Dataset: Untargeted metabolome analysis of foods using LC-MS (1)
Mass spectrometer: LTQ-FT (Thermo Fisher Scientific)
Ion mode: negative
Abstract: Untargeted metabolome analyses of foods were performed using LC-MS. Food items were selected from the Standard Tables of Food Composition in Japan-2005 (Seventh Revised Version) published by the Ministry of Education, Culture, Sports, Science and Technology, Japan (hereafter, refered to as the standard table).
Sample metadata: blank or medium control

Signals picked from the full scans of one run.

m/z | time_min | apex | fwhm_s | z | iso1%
394.605 | 89.18 | 1.3e3 | 20 | - | -
460.371 | 89.18 | 7.9e2 | 31 | - | -
519.965 | 89.18 | 7.3e2 | 45 | - | -
443.242 | 89.23 | 9.0e2 | 45 | - | -
484.127 | 89.23 | 7.5e2 | 42 | - | -
163.856 | 89.23 | 4.8e2 | 25 | - | -
844.460 | 89.28 | 1.4e3 | 20 | - | -
343.231 | 89.28 | 1.1e3 | 53 | - | -
347.244 | 89.28 | 9.5e2 | 33 | - | -
360.266 | 89.28 | 7.7e2 | 36 | - | -
1365.977 | 89.28 | 7.1e2 | 11 | - | -
311.223 | 89.33 | 1.3e3 | 139 | - | -
340.239 | 89.33 | 7.9e2 | 36 | - | -
421.245 | 89.33 | 5.6e2 | 49 | - | -
690.513 | 89.33 | 4.7e2 | 14 | - | -
613.806 | 89.37 | 1.2e3 | 26 | - | -
558.588 | 89.37 | 8.0e2 | 11 | - | -
552.419 | 89.37 | 5.5e2 | 20 | - | -
425.212 | 89.37 | 5.3e2 | 45 | - | -
833.418 | 89.37 | 4.9e2 | 31 | - | -
371.226 | 89.42 | 1.2e3 | 62 | - | -
1110.144 | 89.42 | 1.1e3 | 26 | - | -
358.250 | 89.42 | 8.4e2 | 43 | - | -
568.088 | 89.42 | 6.3e2 | 51 | - | -
477.210 | 89.42 | 6.0e2 | 48 | - | -
371.280 | 89.42 | 5.3e2 | 28 | - | -
295.228 | 89.47 | 8.6e2 | 64 | - | -
435.242 | 89.47 | 7.1e2 | 89 | - | -
327.218 | 89.47 | 5.4e2 | 60 | - | -
253.254 | 89.51 | 9.4e2 | 34 | - | -
339.200 | 89.51 | 7.9e2 | 51 | - | -
431.242 | 89.51 | 6.9e2 | 48 | - | -
272.231 | 89.51 | 5.7e2 | 62 | - | -
251.238 | 89.56 | 9.2e2 | 114 | - | -
421.227 | 89.56 | 5.1e2 | 37 | - | -
862.406 | 89.61 | 1.1e3 | 39 | - | -
538.096 | 89.61 | 9.2e2 | 59 | - | -
408.268 | 89.61 | 8.3e2 | 37 | - | -
341.215 | 89.61 | 7.6e2 | 37 | - | -
864.405 | 89.61 | 7.2e2 | 14 | - | -
